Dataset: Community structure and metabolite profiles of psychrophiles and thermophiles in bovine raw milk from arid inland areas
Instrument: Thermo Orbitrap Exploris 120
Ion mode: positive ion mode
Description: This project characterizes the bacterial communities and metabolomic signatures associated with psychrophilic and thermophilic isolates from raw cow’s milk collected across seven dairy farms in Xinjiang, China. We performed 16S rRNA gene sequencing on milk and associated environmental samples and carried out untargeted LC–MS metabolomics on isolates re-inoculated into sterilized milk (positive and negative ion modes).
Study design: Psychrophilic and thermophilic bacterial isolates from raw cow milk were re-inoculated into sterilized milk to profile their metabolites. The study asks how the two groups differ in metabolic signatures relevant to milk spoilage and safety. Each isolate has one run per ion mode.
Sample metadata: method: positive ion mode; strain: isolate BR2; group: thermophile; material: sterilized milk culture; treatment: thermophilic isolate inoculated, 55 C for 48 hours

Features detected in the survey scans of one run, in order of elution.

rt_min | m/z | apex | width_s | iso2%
7.18 | 102.1280 | 1.8e5 | 5 | -
7.18 | 710.4864 | 1.5e5 | 4 | -
7.18 | 971.4594 | 3.4e5 | 4 | -
7.18 | 855.2173 | 3.2e5 | 3 | -
7.18 | 540.4486 | 2.7e5 | 8 | -
7.18 | 731.4935 | 2.5e5 | 7 | -
7.18 | 788.5427 | 2.4e5 | 6 | -
7.18 | 705.4972 | 2.2e5 | 3 | -
7.18 | 647.1177 | 2.2e5 | 3 | -
7.18 | 797.5807 | 2.0e5 | 2 | -
7.18 | 555.5561 | 2.0e5 | 3 | -
7.18 | 554.3938 | 1.9e5 | 3 | -
7.18 | 780.7746 | 1.8e5 | 2 | -
7.18 | 783.7482 | 1.8e5 | 3 | -
7.18 | 570.4240 | 1.7e5 | 2 | -
7.18 | 779.3521 | 1.7e5 | 2 | -
7.18 | 885.7386 | 1.6e5 | 6 | -
7.18 | 819.5930 | 1.5e5 | 4 | -
7.19 | 401.2197 | 2.8e5 | 21 | -
7.19 | 844.4076 | 2.6e5 | 12 | -
7.19 | 663.6111 | 2.2e5 | 9 | -
7.19 | 973.9369 | 2.0e5 | 2 | -
7.19 | 881.7530 | 2.0e5 | 6 | -
7.19 | 583.7447 | 1.7e5 | 3 | -
7.19 | 368.4263 | 4.1e5 | 10 | -
7.19 | 862.6271 | 2.8e5 | 6 | -
7.19 | 369.3537 | 1.4e5 | 3 | -
7.20 | 864.4165 | 2.8e5 | 2 | -
7.20 | 123.0920 | 2.0e5 | 2 | -
7.20 | 865.6239 | 1.4e5 | 3 | -
7.21 | 606.4288 | 5.1e5 | 5 | -
7.21 | 778.1584 | 3.2e5 | 3 | -
7.21 | 758.5681 | 1.9e5 | 2 | -
7.21 | 856.2144 | 1.9e5 | 5 | -
7.21 | 634.9300 | 1.5e5 | 3 | -
7.21 | 352.3223 | 1.8e5 | 2 | -
7.21 | 701.4095 | 1.6e5 | 3 | -
7.22 | 777.5742 | 2.5e5 | 3 | -
7.22 | 294.2799 | 2.4e5 | 3 | -
7.22 | 729.4860 | 2.2e5 | 6 | -
7.22 | 421.7337 | 2.2e5 | 2 | -
7.22 | 628.5013 | 2.0e5 | 9 | -
7.22 | 495.3905 | 1.9e5 | 2 | -
7.22 | 541.1223 | 1.8e5 | 3 | -
7.22 | 840.0080 | 2.9e5 | 5 | -
7.22 | 776.5744 | 2.4e5 | 2 | -
7.22 | 860.0183 | 2.2e5 | 2 | -
7.22 | 559.4045 | 2.1e5 | 2 | -
7.22 | 741.4454 | 1.9e5 | 3 | -
7.22 | 554.4434 | 1.9e5 | 13 | -
7.22 | 783.8105 | 1.7e5 | 3 | -
7.22 | 782.3572 | 1.6e5 | 2 | -
7.23 | 920.5916 | 2.1e5 | 9 | -
7.23 | 863.4250 | 3.3e5 | 5 | -
7.24 | 518.3756 | 5.2e5 | 6 | -
7.24 | 737.5050 | 3.4e5 | 3 | -
7.24 | 782.1653 | 2.6e5 | 5 | -
7.24 | 607.4600 | 2.4e5 | 10 | -
7.24 | 832.2431 | 2.3e5 | 7 | -
7.24 | 239.1496 | 2.0e5 | 9 | -
7.24 | 376.3199 | 3.7e5 | 4 | -
7.24 | 861.8302 | 2.7e5 | 3 | -
7.24 | 840.2081 | 2.5e5 | 2 | -
7.24 | 973.1991 | 2.3e5 | 4 | -
7.24 | 974.1886 | 1.9e5 | 2 | -
7.24 | 911.7530 | 1.4e5 | 2 | -
7.25 | 554.5522 | 5.1e5 | 13 | -
7.25 | 245.2270 | 2.6e5 | 2 | -
7.25 | 452.3958 | 2.6e5 | 5 | -
7.25 | 712.4898 | 2.5e5 | 5 | -
7.25 | 840.4074 | 2.3e5 | 2 | -
7.25 | 868.5486 | 2.1e5 | 3 | -
7.25 | 760.5860 | 1.8e5 | 6 | -
7.25 | 798.5718 | 1.8e5 | 3 | -
7.25 | 569.0690 | 1.8e5 | 3 | -
7.25 | 111.5216 | 1.7e5 | 1 | -
7.25 | 251.0475 | 2.4e5 | 2 | -
7.26 | 663.6110 | 2.2e5 | 3 | -
7.26 | 617.1397 | 1.8e5 | 3 | -
7.26 | 167.0559 | 2.9e5 | 2 | -
7.27 | 299.0625 | 2.7e5 | 3 | -
7.27 | 149.0452 | 2.2e5 | 2 | -
7.27 | 822.0708 | 2.0e5 | 3 | -
7.27 | 781.9648 | 4.8e5 | 3 | -
7.27 | 862.2328 | 4.5e5 | 1 | -
7.27 | 973.9369 | 3.8e5 | 3 | -
7.27 | 386.2970 | 3.5e5 | 6 | -
7.27 | 778.3599 | 3.3e5 | 2 | -
7.27 | 343.2119 | 3.2e5 | 2 | -
7.27 | 971.4603 | 3.0e5 | 2 | -
7.27 | 304.2644 | 3.0e5 | 3 | -
7.27 | 881.7531 | 2.7e5 | 2 | -
7.27 | 781.3669 | 2.7e5 | 3 | -
7.27 | 213.1142 | 2.7e5 | 8 | -
7.27 | 912.7645 | 2.5e5 | 17 | -
7.27 | 639.9477 | 2.5e5 | 5 | -
7.27 | 709.4837 | 2.5e5 | 12 | -
7.27 | 779.1503 | 2.5e5 | 3 | -
7.27 | 859.0270 | 2.4e5 | 5 | -
7.27 | 816.3889 | 2.3e5 | 2 | -
7.27 | 840.6058 | 2.3e5 | 2 | -
7.27 | 554.5163 | 2.3e5 | 15 | -
7.27 | 224.1286 | 2.1e5 | 6 | -
7.27 | 880.5206 | 2.0e5 | 5 | -
7.27 | 408.3696 | 1.9e5 | 4 | -
7.27 | 199.1810 | 1.8e5 | 13 | -
7.28 | 846.8185 | 4.4e5 | 9 | -
7.28 | 856.2124 | 3.4e5 | 3 | -
7.28 | 632.1928 | 3.0e5 | 4 | -
7.28 | 920.5926 | 2.8e5 | 6 | -
7.28 | 855.2174 | 2.7e5 | 6 | -
7.28 | 860.4119 | 2.7e5 | 2 | -
7.28 | 457.3514 | 2.0e5 | 7 | -
7.28 | 637.4701 | 1.9e5 | 3 | -
7.28 | 336.3131 | 1.6e5 | 4 | -
7.28 | 636.1507 | 3.9e5 | 4 | -
7.28 | 862.4348 | 3.0e5 | 3 | -
7.28 | 537.3919 | 2.0e5 | 5 | -
7.28 | 949.5706 | 1.8e5 | 3 | -
7.28 | 724.5332 | 3.2e5 | 23 | -
7.28 | 656.4406 | 2.1e5 | 3 | -
7.28 | 685.5138 | 2.1e5 | 5 | -
7.28 | 350.3428 | 1.8e5 | 6 | -
7.29 | 319.2128 | 3.4e5 | 2 | -
7.29 | 409.3843 | 2.2e5 | 2 | -
7.29 | 778.1580 | 3.5e5 | 10 | -
7.29 | 771.0361 | 2.2e5 | 2 | -
7.30 | 865.0063 | 3.2e5 | 8 | -
7.30 | 777.3683 | 2.2e5 | 3 | -
7.30 | 709.4841 | 2.1e5 | 3 | -
7.30 | 526.3973 | 2.1e5 | 2 | -
7.30 | 158.1544 | 2.0e5 | 9 | -
7.30 | 382.4419 | 3.0e5 | 8 | -
7.30 | 816.5907 | 2.6e5 | 4 | -
7.30 | 777.5712 | 2.4e5 | 3 | -
7.30 | 753.4229 | 2.3e5 | 3 | -
7.30 | 845.0064 | 2.2e5 | 5 | -
7.30 | 390.3092 | 2.2e5 | 5 | -
7.30 | 787.6067 | 2.1e5 | 5 | -
7.30 | 262.1809 | 2.1e5 | 5 | -
7.30 | 569.0685 | 2.0e5 | 3 | -
7.30 | 885.7374 | 1.9e5 | 3 | -
7.30 | 226.1808 | 1.8e5 | 3 | -
7.31 | 860.6110 | 4.9e5 | 3 | -
7.31 | 817.5810 | 4.6e5 | 5 | -
7.31 | 858.8269 | 4.1e5 | 3 | -
7.31 | 612.4153 | 2.9e5 | 10 | -
7.31 | 722.5268 | 2.9e5 | 5 | -
7.31 | 894.7269 | 2.9e5 | 22 | -
7.31 | 973.4447 | 2.7e5 | 3 | -
7.31 | 617.9345 | 2.6e5 | 4 | -
7.31 | 651.4852 | 2.4e5 | 6 | -
7.31 | 102.1280 | 2.3e5 | 4 | -
7.31 | 406.3305 | 2.3e5 | 26 | -
7.31 | 426.4685 | 2.0e5 | 2 | -
7.31 | 437.3795 | 1.9e5 | 2 | -
7.31 | 664.6247 | 1.9e5 | 3 | -
7.31 | 752.4078 | 1.9e5 | 2 | -
7.31 | 399.2731 | 1.8e5 | 3 | -
7.31 | 582.5844 | 1.8e5 | 3 | -
7.31 | 774.7540 | 1.5e5 | 2 | -
7.31 | 354.2504 | 3.0e5 | 5 | -
7.31 | 111.5222 | 2.4e5 | 6 | -
7.31 | 584.4754 | 2.2e5 | 14 | -
7.32 | 840.2091 | 4.5e5 | 2 | -
7.32 | 749.5241 | 2.2e5 | 2 | -
7.32 | 822.0705 | 1.7e5 | 3 | -
7.32 | 856.4150 | 1.5e5 | 2 | -
7.33 | 228.2328 | 4.9e5 | 4 | -
7.33 | 783.7471 | 2.6e5 | 2 | -
7.33 | 761.2199 | 2.4e5 | 4 | -
7.33 | 663.5286 | 1.8e5 | 7 | -
7.33 | 213.1141 | 1.7e5 | 2 | -
7.33 | 980.2817 | 1.7e5 | 3 | -
7.34 | 757.5591 | 1.6e5 | 3 | -
7.34 | 862.6257 | 2.9e5 | 6 | -
7.34 | 816.5906 | 2.3e5 | 3 | -
7.35 | 778.3588 | 3.2e5 | 4 | -
7.35 | 779.1493 | 1.8e5 | 3 | -
7.35 | 758.5692 | 1.8e5 | 4 | -
7.35 | 768.6373 | 1.7e5 | 2 | -
7.35 | 100.2851 | 1.4e5 | 2 | -
7.35 | 430.3234 | 5.1e5 | 4 | -
7.35 | 408.3696 | 2.8e5 | 3 | -
7.35 | 855.8210 | 2.7e5 | 2 | -
7.35 | 452.3954 | 2.5e5 | 4 | -
7.35 | 407.3373 | 2.4e5 | 2 | -
7.35 | 398.2340 | 2.3e5 | 2 | -
7.35 | 313.2748 | 1.7e5 | 5 | -
7.35 | 239.1497 | 1.7e5 | 2 | -
7.36 | 798.5723 | 3.5e5 | 6 | -
7.36 | 104.1072 | 2.4e5 | 3 | -
7.36 | 968.4421 | 2.1e5 | 3 | -
7.36 | 487.3255 | 2.0e5 | 6 | -
7.36 | 122.0968 | 2.2e5 | 8 | -
7.37 | 849.4006 | 3.6e5 | 2 | -
7.37 | 419.2335 | 1.9e5 | 2 | -
7.37 | 789.6190 | 1.6e5 | 6 | -
7.37 | 101.9549 | 1.4e5 | 6 | -
7.37 | 453.3630 | 2.7e5 | 7 | -
